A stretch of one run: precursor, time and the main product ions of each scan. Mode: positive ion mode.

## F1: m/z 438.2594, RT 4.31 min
m/z (Th): 438.2594; 205.0740; 258.1117; 176.0349; 344.0080; 243.0706; 354.1880; 430.7677; 353.2081; 183.0857
Height: 100; 12; 12; 11; 10; 10; 9; 9; 9; 8

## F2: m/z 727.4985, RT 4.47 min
m/z (Th): 169.1223; 123.1156; 151.1120; 109.0999; 127.1127; 133.1012; 355.2465; 170.1284; 187.1335; 81.0708
Height: 100; 86; 73; 45; 38; 20; 19; 15; 13; 12

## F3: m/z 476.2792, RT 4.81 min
m/z (Th): 398.2663; 182.0809; 168.0664; 208.0982; 416.2794; 85.0650; 183.0901; 222.1116; 332.2208; 196.1013
Height: 100; 71; 62; 33; 33; 27; 25; 13; 12; 12

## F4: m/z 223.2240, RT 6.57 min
m/z (Th): 150.1348; 93.0712; 149.1324; 107.0855; 94.0732; 108.0884; 95.0839; 206.1927; 91.0544; 132.9688
Height: 100; 43; 42; 37; 31; 26; 19; 17; 15; 14

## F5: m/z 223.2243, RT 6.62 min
m/z (Th): 150.1356; 94.0746; 149.1322; 223.2228; 107.0832; 136.1174; 122.1033; 121.0989; 105.0714; 106.0486
Height: 100; 25; 23; 17; 17; 15; 14; 14; 14; 10

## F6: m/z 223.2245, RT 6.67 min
m/z (Th): 150.1360; 136.1196; 108.0882; 149.1340; 122.1025; 105.0435; 93.0670; 81.0696; 206.2002; 82.0714
Height: 100; 38; 30; 24; 23; 20; 17; 17; 15; 13

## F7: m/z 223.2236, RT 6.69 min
m/z (Th): 150.1373; 149.1327; 95.0837; 136.1223; 107.0861; 93.0709; 122.0995; 105.0464; 94.0736; 206.2011
Height: 100; 89; 33; 29; 28; 26; 25; 21; 20; 20

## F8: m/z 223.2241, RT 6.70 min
m/z (Th): 150.1347; 149.1339; 108.0889; 206.1958; 122.1035; 107.0863; 121.1015; 94.0726; 91.0582; 81.0729
Height: 100; 53; 45; 36; 34; 29; 25; 22; 17; 15

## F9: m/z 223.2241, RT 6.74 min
m/z (Th): 150.1357; 108.0921; 93.0680; 136.1210; 94.0723; 79.0556; 149.1351; 121.1042; 206.1992; 205.1964
Height: 100; 21; 20; 19; 18; 18; 18; 15; 13; 12

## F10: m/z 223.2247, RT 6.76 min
m/z (Th): 150.1375; 206.1998; 94.0687; 106.0736; 107.0836; 122.1025; 122.0893; 78.0468; 91.0455; 105.0458
Height: 100; 25; 16; 15; 13; 12; 11; 11; 10; 10

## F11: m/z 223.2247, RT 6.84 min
m/z (Th): 150.1371; 149.1329; 108.0894; 105.0708; 92.0597; 107.0854; 82.0577; 119.0872; 109.0997; 95.0475
Height: 100; 48; 41; 31; 25; 23; 20; 16; 16; 16

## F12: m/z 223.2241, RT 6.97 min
m/z (Th): 150.1363; 108.0880; 149.1335; 206.1960; 121.1025; 122.1037; 82.0742; 107.0855; 91.0533; 95.0484
Height: 100; 52; 40; 38; 37; 35; 31; 28; 27; 22

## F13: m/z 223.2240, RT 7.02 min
m/z (Th): 150.1368; 206.2017; 149.1329; 108.0892; 107.0833; 94.0743; 79.0574; 93.0683; 121.0987; 122.1042
Height: 100; 29; 24; 21; 20; 17; 11; 10; 9; 8

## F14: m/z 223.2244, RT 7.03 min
m/z (Th): 150.1363; 149.1316; 108.0902; 93.0697; 107.0845; 121.1019; 79.0546; 206.2037; 91.0521; 94.0732
Height: 100; 68; 38; 25; 24; 22; 21; 19; 18; 18

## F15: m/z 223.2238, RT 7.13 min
m/z (Th): 150.1365; 149.1322; 206.1972; 94.0732; 92.0562; 95.0463; 108.0890; 105.0684; 105.0447; 122.1044
Height: 100; 62; 47; 33; 28; 25; 23; 17; 17; 15

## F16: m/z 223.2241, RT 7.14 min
m/z (Th): 150.1372; 93.0689; 108.0876; 107.0845; 120.0625; 97.1023; 110.1045; 120.0893; 123.1163; 109.1009
Height: 100; 59; 38; 24; 17; 14; 14; 14; 13; 12

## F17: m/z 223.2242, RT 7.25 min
m/z (Th): 150.1368; 149.1323; 107.0834; 108.0891; 206.2007; 95.0864; 91.0568; 121.0999; 105.0448; 94.0759
Height: 100; 48; 33; 31; 22; 21; 16; 15; 15; 11

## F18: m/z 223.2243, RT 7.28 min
m/z (Th): 150.1354; 149.1348; 94.0737; 108.0897; 91.0532; 107.0827; 136.1216; 93.0686; 124.0836; 106.0470
Height: 100; 43; 40; 40; 37; 32; 25; 23; 19; 18

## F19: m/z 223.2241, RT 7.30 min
m/z (Th): 150.1364; 149.1312; 107.0850; 122.1050; 206.1965; 164.1577; 93.0675; 120.0901; 109.1021; 92.0594
Height: 100; 43; 34; 34; 25; 24; 23; 22; 20; 16

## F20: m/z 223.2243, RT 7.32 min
m/z (Th): 150.1364; 94.0738; 149.1336; 107.0843; 206.1969; 91.0557; 108.0875; 122.1048; 106.0456; 105.0456
Height: 100; 36; 23; 19; 17; 13; 12; 12; 11; 10

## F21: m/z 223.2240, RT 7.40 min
m/z (Th): 150.1368; 108.0894; 149.1344; 107.0836; 206.2003; 79.0542; 93.0721; 124.1217; 119.0689; 94.0757
Height: 100; 40; 37; 33; 19; 18; 16; 16; 15; 10

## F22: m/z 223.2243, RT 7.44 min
m/z (Th): 150.1344; 206.2002; 93.0720; 121.0994; 149.1349; 91.0547; 105.0442; 107.0851; 106.0752; 110.1058
Height: 100; 46; 28; 24; 19; 19; 18; 16; 15; 11

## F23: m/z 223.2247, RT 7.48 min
m/z (Th): 150.1368; 91.0528; 94.0740; 149.1333; 108.0886; 122.1033; 109.0902; 92.0600; 96.0929; 107.0846
Height: 100; 38; 21; 21; 19; 18; 15; 14; 14; 14

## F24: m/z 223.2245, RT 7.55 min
m/z (Th): 150.1352; 149.1332; 106.0749; 206.1976; 108.0900; 81.0713; 122.1048; 93.0710; 107.0841; 95.0874
Height: 100; 80; 43; 35; 28; 25; 25; 18; 18; 12

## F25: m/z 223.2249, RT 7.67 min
m/z (Th): 150.1373; 149.1333; 94.0749; 119.0570; 91.0533; 108.0877; 95.0841; 223.2270; 206.2002; 106.0491
Height: 100; 56; 28; 26; 25; 19; 16; 16; 16; 12

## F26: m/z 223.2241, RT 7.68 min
m/z (Th): 150.1366; 93.0703; 149.1316; 94.0709; 108.0896; 107.0847; 124.1205; 79.0519; 121.0989; 206.1996
Height: 100; 46; 34; 19; 16; 14; 14; 14; 13; 13

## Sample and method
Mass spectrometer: Maxis II HD Bruker q-TOF
Run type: standard
Material: methyl 2-(2-hydroxypropanoylamino)-3-methylbutanoate
Dataset: NIH NGC Natural Products 2406 Standards analyzed by untargeted LC-MS/MS in positive ionization mode - part 1
MassIVE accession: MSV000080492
